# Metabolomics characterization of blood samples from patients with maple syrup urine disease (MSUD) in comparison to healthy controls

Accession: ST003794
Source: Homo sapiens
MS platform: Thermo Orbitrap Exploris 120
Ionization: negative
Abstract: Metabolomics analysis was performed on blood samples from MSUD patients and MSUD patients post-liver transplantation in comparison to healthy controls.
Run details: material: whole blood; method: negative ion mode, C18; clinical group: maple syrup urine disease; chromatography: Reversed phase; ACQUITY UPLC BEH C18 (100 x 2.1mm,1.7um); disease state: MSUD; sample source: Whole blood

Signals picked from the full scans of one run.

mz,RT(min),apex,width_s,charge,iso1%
850.597,3.18,1.0e5,8,-,-
729.490,3.18,5.1e4,7,-,-
241.181,3.18,5.0e4,9,-,-
149.034,3.18,4.9e4,9,-,-
78.919,3.18,7.3e5,1,-,-
850.634,3.18,7.0e4,10,-,-
445.354,3.18,5.0e4,3,-,-
212.979,3.18,5.1e4,5,-,-
784.493,3.19,6.4e4,5,-,-
846.587,3.19,5.0e4,3,-,-
823.531,3.19,4.9e4,5,-,-
820.554,3.19,3.1e5,11,-,-
728.487,3.19,7.8e4,9,-,-
811.570,3.19,5.4e4,7,-,-
82.281,3.20,1.1e5,7,-,-
293.140,3.20,6.8e4,49,-,-
807.537,3.20,5.6e4,6,-,-
299.259,3.20,5.4e4,24,-,-
82.392,3.20,4.6e4,7,-,-
78.919,3.20,7.9e5,1,-,-
820.642,3.20,2.5e5,38,-,-
802.595,3.20,2.1e5,12,-,-
844.662,3.20,1.7e5,24,-,-
855.631,3.20,1.4e5,8,-,-
313.165,3.20,1.2e5,22,-,-
760.513,3.21,4.8e5,10,-,-
789.613,3.21,3.3e5,15,-,-
239.060,3.21,2.5e5,6,-,-
747.518,3.21,1.4e5,8,-,-
313.079,3.21,1.1e5,9,-,-
439.379,3.21,1.1e5,5,1,35
822.528,3.21,8.7e4,11,-,-
672.557,3.21,7.2e4,7,1,54
283.254,3.21,6.2e4,3,-,-
736.492,3.21,4.6e4,7,-,-
582.510,3.21,1.3e5,7,1,47
900.537,3.21,5.1e4,2,-,-
819.639,3.22,4.0e5,37,-,-
351.327,3.22,1.1e5,8,-,-
165.041,3.22,1.0e5,4,-,-
165.019,3.22,1.0e5,15,-,-
809.553,3.22,8.0e4,13,-,-
143.021,3.22,6.0e4,44,-,-
840.612,3.22,5.5e4,6,-,-
329.270,3.22,5.5e4,9,-,-
891.679,3.22,1.6e5,29,1,76
223.028,3.22,1.2e5,6,-,-
619.462,3.22,1.0e5,16,-,-
881.518,3.22,5.5e4,6,-,-
699.478,3.22,5.1e4,14,-,-
299.149,3.22,4.9e4,11,-,-
577.484,3.22,4.7e4,5,-,-
78.919,3.23,8.0e5,5,-,-
158.989,3.23,5.4e4,10,-,-
761.517,3.23,1.8e5,8,-,-
783.538,3.23,1.1e5,19,-,-
762.507,3.23,1.0e5,11,-,-
680.556,3.23,8.9e4,12,-,-
788.581,3.23,4.8e4,7,-,-
127.001,3.23,7.9e5,4,-,-
79.390,3.23,1.5e5,8,-,-
383.353,3.23,5.3e4,6,-,-
311.982,3.23,5.0e4,9,-,-
808.550,3.24,1.3e5,15,-,-
803.599,3.24,1.1e5,10,-,-
934.728,3.24,7.8e4,23,-,-
810.566,3.24,7.0e4,6,-,-
187.061,3.24,6.3e4,19,-,-
885.569,3.24,6.1e4,8,-,-
79.502,3.24,6.0e4,9,-,-
777.503,3.24,5.4e4,6,-,-
474.363,3.24,5.4e4,7,-,-
406.308,3.24,4.7e5,74,-,-
896.638,3.24,9.3e4,9,-,-
843.659,3.25,3.1e5,22,-,-
241.217,3.25,1.1e5,47,-,-
708.482,3.25,1.1e5,4,1,49
651.448,3.25,8.9e4,3,1,44
255.224,3.25,6.7e4,22,-,-
654.540,3.25,5.0e4,8,-,-
716.521,3.25,3.8e5,6,-,-
818.647,3.25,6.4e4,18,-,-
854.628,3.26,1.9e5,11,-,-
755.583,3.26,7.0e4,6,-,-
830.532,3.26,6.8e4,8,-,-
925.597,3.26,6.6e4,7,-,-
774.545,3.26,2.1e5,12,1,50
807.502,3.26,1.3e5,9,-,-
821.642,3.26,9.2e4,26,-,-
150.002,3.26,4.6e4,10,-,-
127.001,3.27,7.8e5,2,-,-
855.595,3.27,1.1e5,8,-,-
734.498,3.27,5.3e4,5,-,-
83.282,3.27,4.6e4,9,-,-
845.567,3.27,1.4e5,7,-,-
736.610,3.27,7.9e4,8,1,65
115.040,3.27,5.4e4,30,-,-
828.576,3.27,7.4e5,9,1,50
887.565,3.27,2.7e5,9,1,62
806.498,3.27,2.6e5,7,-,-
93.622,3.27,1.4e5,8,-,-
924.595,3.27,1.3e5,10,-,-
771.537,3.27,5.7e4,8,-,-
724.500,3.28,1.2e5,8,-,-
829.644,3.28,6.7e4,17,1,52
804.517,3.28,1.5e5,9,1,47
863.562,3.28,7.3e4,6,-,-
122.023,3.28,5.8e4,14,-,-
171.139,3.28,5.1e4,14,-,-
80.391,3.29,1.0e5,8,-,-
93.733,3.29,6.3e4,9,-,-
135.895,3.29,5.7e4,5,-,-
836.545,3.29,7.6e5,9,1,51
80.280,3.29,2.9e5,8,-,-
854.592,3.29,2.0e5,9,-,-
83.170,3.29,1.2e5,10,-,-
345.282,3.29,6.3e4,26,-,-
87.393,3.29,6.2e4,9,-,-
910.579,3.29,4.8e4,7,-,-
653.537,3.30,1.2e5,10,-,-
515.390,3.30,6.1e4,11,-,-
770.534,3.30,8.5e4,13,-,-
773.534,3.30,7.1e4,10,-,-
879.595,3.30,5.8e4,7,-,-
809.514,3.30,4.6e4,5,-,-
84.621,3.31,3.9e5,2,-,-
810.507,3.31,3.2e5,4,1,45
723.497,3.31,2.4e5,8,-,-
716.522,3.31,2.2e5,1,-,-
873.703,3.31,7.4e4,21,-,-
242.176,3.31,1.2e5,31,-,-
745.522,3.31,7.0e4,8,-,-
127.001,3.32,8.1e5,4,-,-
158.939,3.32,5.8e5,3,-,-
701.513,3.32,1.3e5,11,1,52
774.584,3.32,1.0e5,9,-,-
173.082,3.32,6.0e4,43,-,-
892.607,3.32,5.4e5,7,1,53
522.388,3.32,6.5e4,5,-,-
834.586,3.32,6.3e4,12,-,-
329.270,3.32,5.0e4,11,-,-
543.442,3.32,4.9e4,2,-,-
325.311,3.33,1.1e5,5,-,-
84.621,3.33,7.2e5,2,-,-
120.032,3.33,4.7e5,16,-,-
760.492,3.33,3.0e5,8,1,52
773.581,3.33,1.9e5,10,-,-
744.519,3.33,1.5e5,8,-,-
461.364,3.33,1.3e5,4,-,-
832.570,3.33,9.6e4,10,-,-
785.509,3.33,6.3e4,8,-,-
860.561,3.33,5.2e4,7,-,-
149.034,3.33,5.1e4,8,-,-
78.919,3.34,7.8e5,3,-,-
782.534,3.34,2.1e5,24,-,-
521.385,3.34,1.5e5,5,-,-
878.592,3.34,9.9e4,8,-,-
850.633,3.34,5.9e4,11,-,-
103.040,3.34,4.9e4,4,-,-
84.732,3.34,3.0e5,2,-,-
309.135,3.34,5.5e4,2,-,-
728.551,3.35,8.4e4,8,-,-
468.740,3.35,6.8e4,8,-,-
897.641,3.35,5.1e4,9,-,-
80.917,3.35,7.2e5,1,-,-
766.563,3.35,9.0e4,7,-,-
417.211,3.35,7.3e4,45,-,-
220.960,3.35,6.0e4,22,-,-
577.484,3.35,4.9e4,7,-,-
726.545,3.36,7.1e5,15,-,-
731.535,3.36,3.5e5,5,1,43
756.519,3.36,9.3e4,6,-,-
750.576,3.36,7.4e4,8,-,-
168.030,3.36,5.6e4,15,-,-
83.175,3.36,4.9e4,7,-,-
159.066,3.36,4.6e4,2,-,-
817.643,3.36,1.4e5,12,-,-
780.482,3.36,6.2e4,4,-,-
84.844,3.36,5.9e4,8,-,-
177.038,3.36,4.8e4,10,-,-
84.732,3.36,3.3e5,6,-,-
468.239,3.36,1.3e5,7,-,-
833.611,3.36,1.2e5,13,-,-
732.518,3.36,1.2e5,5,1,43
691.503,3.36,9.0e4,5,-,-
659.513,3.36,7.2e4,5,-,-
80.917,3.37,8.1e5,2,-,-
78.919,3.37,7.8e5,4,-,-
852.612,3.37,4.3e5,9,1,57
705.519,3.37,3.4e5,5,1,44
737.537,3.37,2.1e5,12,-,-
83.063,3.37,1.3e5,8,-,-
739.535,3.37,6.5e4,12,-,-
190.397,3.37,4.6e4,8,-,-
845.542,3.37,4.6e4,6,-,-
764.556,3.37,7.5e5,12,1,42
727.548,3.37,3.2e5,16,-,-
687.543,3.37,2.1e5,7,1,49
749.572,3.38,3.2e5,10,-,-
395.389,3.38,1.1e5,9,-,-
859.558,3.38,9.5e4,9,-,-
288.994,3.38,5.0e4,2,-,-
839.600,3.38,6.0e4,12,-,-
255.242,3.38,5.4e4,4,-,-
925.593,3.38,4.7e4,3,-,-
752.525,3.39,1.6e5,9,-,-
761.546,3.39,1.1e5,6,-,-
785.553,3.39,6.2e4,9,-,-
765.593,3.39,5.6e4,9,-,-
791.592,3.39,4.6e4,5,-,-
730.503,3.39,1.2e5,6,1,38
795.574,3.39,1.1e5,12,1,35
401.130,3.39,5.2e4,15,-,-
759.538,3.40,1.0e5,8,-,-
187.134,3.40,6.0e4,26,-,-
453.395,3.40,5.0e4,10,-,-
752.561,3.40,3.8e5,12,1,55
881.518,3.40,1.2e5,4,1,59
738.540,3.40,8.9e4,11,-,-
830.573,3.40,7.8e4,9,-,-
810.565,3.40,6.5e4,5,-,-
828.604,3.41,1.3e5,7,-,-
481.247,3.41,6.8e4,9,-,-
168.030,3.41,5.8e4,14,-,-
156.991,3.41,4.7e5,26,-,-
784.550,3.41,1.1e5,11,-,-
593.406,3.41,5.1e4,4,-,-
812.580,3.41,1.6e5,9,-,-
703.608,3.41,7.0e4,10,-,-
720.615,3.41,6.2e4,10,-,-
826.597,3.42,7.7e5,9,-,-
794.571,3.42,2.5e5,11,-,-
758.535,3.42,2.2e5,9,-,-
607.422,3.42,2.0e5,6,1,34
734.477,3.42,9.7e4,4,1,61
753.528,3.42,8.6e4,7,-,-
719.466,3.42,7.8e4,9,-,-
754.567,3.42,6.0e4,10,-,-
80.917,3.42,7.7e5,4,-,-
791.543,3.42,1.6e5,9,-,-
838.596,3.42,1.1e5,11,-,-
860.602,3.42,6.3e4,9,-,-
78.919,3.43,7.8e5,19,-,-
120.032,3.43,4.9e5,25,-,-
683.101,3.43,8.6e4,21,-,-
778.540,3.43,7.2e4,6,-,-
761.617,3.43,5.6e4,2,-,-
171.030,3.43,5.5e4,34,-,-
688.589,3.43,4.7e4,13,-,-
877.663,3.43,4.6e4,16,-,-
497.167,3.44,9.5e4,26,-,-
813.584,3.44,9.2e4,8,-,-
445.369,3.44,8.3e4,6,-,-
168.989,3.44,8.1e4,64,-,-
827.600,3.44,4.0e5,9,-,-
259.999,3.44,2.0e5,73,-,-
675.520,3.44,8.7e4,9,-,-
889.578,3.44,6.8e4,8,-,-
705.579,3.44,6.5e4,15,-,-
790.539,3.45,3.5e5,9,-,-
702.604,3.45,1.5e5,11,-,-
913.581,3.45,1.1e5,5,-,-
85.029,3.45,7.5e4,12,-,-
846.561,3.45,6.8e4,9,-,-
858.586,3.45,6.4e4,10,-,-
426.367,3.45,5.6e4,7,-,-
558.461,3.45,5.1e4,5,-,-
833.517,3.45,5.6e5,7,-,-
255.242,3.45,5.6e4,3,-,-
147.047,3.45,5.0e4,17,-,-
90.283,3.45,4.6e4,8,-,-
868.607,3.45,4.5e5,10,-,-
287.994,3.45,3.6e5,83,-,-
736.493,3.45,2.3e5,11,-,-
283.256,3.45,6.7e4,4,-,-
185.118,3.45,6.2e4,26,-,-
90.028,3.45,5.9e4,47,-,-
676.524,3.45,5.1e4,7,-,-
425.364,3.46,2.3e5,5,-,-
831.632,3.46,7.9e4,9,-,-
831.503,3.46,5.0e4,5,-,-
187.061,3.46,4.7e4,18,-,-
834.525,3.46,2.2e5,11,-,-
273.979,3.46,1.1e5,23,-,-
914.585,3.46,5.9e4,6,-,-
676.589,3.46,5.4e4,14,-,-
814.551,3.47,1.9e5,8,1,38
854.495,3.47,6.2e4,7,-,-
693.450,3.47,2.0e5,5,1,37
830.628,3.47,1.7e5,9,-,-
456.239,3.47,9.4e4,9,-,-
79.018,3.47,5.4e4,4,-,-
731.506,3.47,4.8e4,4,-,-
720.897,3.48,1.2e5,4,2,82
737.497,3.48,1.2e5,6,-,-
806.498,3.48,5.0e5,5,1,52
801.585,3.48,2.8e5,7,-,-
142.020,3.48,2.6e5,51,-,-
805.580,3.48,1.9e5,7,-,-
730.539,3.48,8.9e4,7,-,-
823.616,3.49,5.9e4,10,-,-
255.242,3.49,5.6e4,2,-,-
125.900,3.49,4.8e4,9,-,-
245.984,3.49,4.6e4,12,-,-
869.611,3.49,2.7e5,10,-,-
482.255,3.49,4.6e4,2,-,-
456.741,3.49,4.6e4,8,-,-
800.581,3.50,5.8e5,8,-,-
239.067,3.50,4.7e4,18,-,-
786.564,3.50,1.1e5,8,1,55
621.437,3.50,6.3e4,6,-,-
74.832,3.50,4.8e4,6,-,-
790.561,3.51,9.1e4,7,-,-
824.508,3.51,6.5e4,4,-,-
744.498,3.51,2.1e5,5,1,55
675.488,3.51,1.1e5,8,-,-
755.485,3.51,6.6e4,8,1,49
196.025,3.51,5.8e4,30,-,-
142.975,3.52,8.8e4,37,-,-
806.584,3.52,6.3e4,9,-,-
793.559,3.52,1.6e5,6,-,-
674.485,3.53,4.9e5,7,-,-
706.636,3.53,2.7e5,11,-,-
112.986,3.53,2.6e5,75,-,-
365.343,3.53,6.0e5,5,1,21
804.612,3.53,3.9e5,8,-,-
804.576,3.53,3.7e5,8,-,-
647.466,3.53,9.2e4,5,-,-
669.450,3.53,5.1e4,6,-,-
566.479,3.53,4.6e4,4,-,-
778.561,3.54,1.6e5,7,1,45
812.524,3.54,1.5e5,5,1,46
391.358,3.54,1.3e5,5,-,-
693.624,3.54,6.0e4,8,-,-
792.555,3.54,2.7e5,7,-,-
643.435,3.54,8.4e4,4,-,-
543.440,3.54,5.0e4,5,-,-
724.529,3.54,4.8e5,6,-,-
255.226,3.54,6.6e4,5,-,-
283.256,3.54,5.8e4,6,-,-
692.620,3.55,1.4e5,9,-,-
707.639,3.55,1.3e5,12,-,-
71.014,3.55,7.9e4,80,-,-
508.350,3.55,7.7e4,12,-,-
705.623,3.55,6.3e4,8,-,-
392.362,3.55,5.6e4,5,-,-
131.948,3.55,5.4e4,11,-,-
846.623,3.55,5.0e4,12,-,-
695.466,3.55,1.6e5,4,1,42
435.315,3.55,7.4e4,17,-,-
790.596,3.55,7.0e4,8,-,-
404.105,3.55,4.7e4,6,-,-
835.531,3.56,7.3e4,14,-,-
116.934,3.56,6.2e4,53,-,-
255.240,3.56,4.9e4,5,-,-
805.616,3.56,2.1e5,9,1,32
709.610,3.56,1.8e5,10,1,51
143.991,3.56,1.7e5,18,-,-
341.109,3.56,7.5e4,22,-,-
181.072,3.56,7.0e4,18,-,-
650.573,3.56,5.3e4,6,-,-
393.172,3.56,5.2e4,11,-,-
699.497,3.57,4.3e5,5,1,40
830.592,3.57,3.7e5,6,1,59
736.529,3.57,1.8e5,5,-,-
128.950,3.57,1.7e5,17,-,-
768.545,3.57,1.6e5,6,-,-
840.567,3.57,1.2e5,6,-,-
848.543,3.57,5.6e4,6,-,-
174.955,3.57,4.8e4,6,-,-
883.534,3.57,5.7e5,4,1,49
725.533,3.57,2.4e5,6,-,-
762.509,3.57,1.9e5,7,1,44
704.620,3.57,1.1e5,5,-,-
728.561,3.57,8.3e4,7,1,57
796.550,3.57,6.7e4,5,-,-
690.604,3.57,5.4e4,7,-,-
408.279,3.57,4.7e4,9,-,-
798.529,3.58,6.6e4,4,-,-
733.550,3.58,5.8e4,3,-,-
624.558,3.58,5.0e4,6,-,-
708.598,3.58,5.0e4,5,-,-
80.917,3.58,8.0e5,11,-,-
702.508,3.58,8.0e4,4,-,-
171.027,3.58,7.4e4,16,-,-
144.923,3.58,6.9e4,11,-,-
165.041,3.58,5.7e4,2,-,-
698.513,3.59,2.1e5,5,1,46
809.517,3.59,8.6e4,9,-,-
778.596,3.59,6.0e4,6,-,-
317.977,3.59,5.6e4,20,-,-
582.510,3.59,4.5e4,10,-,-
596.526,3.59,1.6e5,4,1,46
707.595,3.59,8.9e4,5,-,-
707.535,3.59,4.6e4,2,-,-
794.509,3.59,5.2e4,4,-,-
361.257,3.60,8.1e4,4,-,-
439.379,3.60,6.2e4,5,-,-
861.546,3.60,4.6e4,4,-,-
174.002,3.60,2.3e5,6,-,-
